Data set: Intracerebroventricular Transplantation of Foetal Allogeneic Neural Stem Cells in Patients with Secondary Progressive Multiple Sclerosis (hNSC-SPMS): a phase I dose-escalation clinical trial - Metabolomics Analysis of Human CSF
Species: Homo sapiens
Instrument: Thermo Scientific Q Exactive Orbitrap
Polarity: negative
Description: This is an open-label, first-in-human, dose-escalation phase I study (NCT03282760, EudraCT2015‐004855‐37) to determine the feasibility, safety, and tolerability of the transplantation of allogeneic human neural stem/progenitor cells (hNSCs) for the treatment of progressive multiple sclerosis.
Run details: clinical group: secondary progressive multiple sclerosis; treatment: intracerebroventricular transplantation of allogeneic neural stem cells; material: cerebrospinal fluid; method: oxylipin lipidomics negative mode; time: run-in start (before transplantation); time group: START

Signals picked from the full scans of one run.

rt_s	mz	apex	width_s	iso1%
3	210.9497	2.3e4	4	-
4	256.1306	2.9e4	19	-
4	223.1200	2.5e4	4	-
4	219.9674	2.3e4	3	-
4	243.1252	2.2e4	4	-
4	287.9419	2.1e4	6	-
5	223.9176	2.6e4	10	-
5	273.9900	2.3e4	3	-
6	661.9984	2.4e4	8	-
6	145.0507	6.3e4	4	-
6	357.9246	2.4e4	4	-
7	279.8620	2.7e4	8	-
7	139.9071	2.3e4	6	-
7	261.8514	2.1e4	6	-
7	259.1204	2.1e4	3	-
8	275.1518	2.1e4	8	-
8	255.9348	2.1e4	6	-
9	199.8991	2.3e4	5	-
10	215.1287	2.4e4	3	-
10	205.9516	2.2e4	7	-
10	243.1603	2.1e4	4	-
11	178.9933	2.2e4	6	-
11	213.1131	2.1e4	4	-
11	177.1028	2.5e4	4	-
11	158.0716	2.5e4	3	-
11	122.0601	2.5e4	7	-
11	217.9517	2.5e4	3	-
11	272.0105	2.4e4	10	-
11	127.9430	2.3e4	2	-
11	144.9225	2.1e4	3	-
12	346.8411	2.2e4	6	-
12	357.9247	2.8e4	12	-
12	269.9950	2.3e4	13	-
13	180.9168	2.9e4	19	-
13	170.0816	2.5e4	16	-
13	200.9488	2.1e4	13	-
13	187.8732	2.1e4	4	-
14	163.0507	2.2e4	3	-
14	117.0447	2.2e4	4	-
15	204.9661	2.2e4	6	-
15	223.1199	2.6e4	16	-
15	190.0618	2.1e4	6	-
16	122.0237	2.5e4	13	-
16	242.0556	2.1e4	7	-
16	112.0505	2.4e4	13	-
16	141.9117	2.2e4	10	-
17	225.0076	2.6e4	6	-
17	156.9985	2.4e4	7	-
17	203.9724	2.3e4	10	-
18	299.9794	2.7e4	10	-
18	199.1085	2.2e4	11	-
18	661.9975	2.1e4	3	-
18	179.9541	2.3e4	3	-
18	731.1780	2.3e4	6	-
18	279.9712	2.3e4	6	-
18	213.1132	2.2e4	3	-
19	225.0016	3.1e4	16	-
19	223.1087	3.0e4	17	-
19	122.0600	2.1e4	5	-
20	238.1199	2.4e4	13	-
20	100.9324	2.4e4	3	-
20	571.1125	2.2e4	3	-
20	447.0645	2.2e4	5	-
20	209.1042	3.2e4	28	-
20	252.9971	2.7e4	14	-
21	242.1047	3.1e4	11	-
21	117.0447	2.5e4	11	-
21	743.1407	2.5e4	15	-
21	243.1251	2.3e4	14	-
21	287.9418	2.1e4	3	-
22	230.1046	3.6e4	26	-
22	259.9992	3.1e4	21	-
22	232.1202	2.7e4	16	-
22	261.8513	2.1e4	7	-
22	204.0776	3.3e4	28	-
22	218.1045	2.9e4	11	-
22	129.0448	2.4e4	11	-
22	199.0722	2.2e4	7	-
22	111.0188	9.4e4	12	-
22	219.0886	5.0e4	17	-
22	120.0192	4.0e4	16	-
22	135.0666	3.0e4	22	-
22	181.0725	2.8e4	8	-
23	107.0351	1.5e5	13	-
23	178.0616	8.0e4	11	-
23	202.0731	7.0e4	9	-
23	179.0569	6.7e4	9	-
23	123.0189	6.3e4	11	-
23	150.0300	6.0e4	7	-
23	191.0570	5.6e4	8	-
23	172.0622	4.7e4	12	-
23	190.0618	4.3e4	12	-
23	214.0733	4.1e4	9	-
23	231.0885	3.6e4	13	-
23	188.0573	3.2e4	8	-
23	163.0506	3.2e4	15	-
23	194.0567	2.9e4	5	-
23	168.0407	2.7e4	5	-
23	257.9585	2.5e4	6	-
23	227.0936	2.5e4	13	-
